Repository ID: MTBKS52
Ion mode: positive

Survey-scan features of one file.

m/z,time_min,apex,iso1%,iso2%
195.990,13.37,8.1e0,-,-
241.882,13.38,3.3e1,-,-
353.258,13.38,1.0e1,-,-
311.256,13.39,5.7e1,-,-
491.268,13.39,2.0e1,-,-
183.962,13.39,1.0e1,-,-
243.882,13.39,3.9e1,-,-
142.986,13.39,1.7e1,-,-
182.964,13.40,4.5e1,-,-
505.241,13.40,3.3e1,-,-
101.508,13.40,1.1e1,-,-
615.397,13.41,1.7e1,-,-
140.948,13.42,2.1e1,-,-
473.265,13.42,1.7e1,-,-
125.968,13.42,1.1e1,-,-
311.251,13.43,6.1e1,-,-
141.960,13.43,5.8e1,-,-
142.991,13.43,1.9e1,-,-
302.973,13.43,1.6e1,-,-
117.955,13.43,1.2e1,-,-
100.959,13.43,1.0e1,-,-
101.069,13.44,2.3e1,-,-
182.961,13.45,4.2e1,-,-
297.232,13.45,9.2e0,-,-
184.984,13.46,6.5e1,-,-
505.249,13.46,3.6e1,-,-
145.954,13.46,2.6e1,-,-
156.989,13.47,1.4e1,-,-
101.005,13.47,9.1e0,-,-
110.016,13.48,2.5e1,-,-
491.270,13.48,1.5e1,-,-
417.222,13.48,9.1e0,-,-
223.988,13.49,3.6e1,-,-
137.960,13.50,1.5e1,-,-
313.901,13.50,1.4e1,-,-
522.509,13.50,8.1e0,-,-
165.986,13.51,1.9e1,-,-
571.464,13.51,1.8e1,-,-
140.994,13.53,4.3e1,-,-
145.957,13.53,2.0e1,-,-
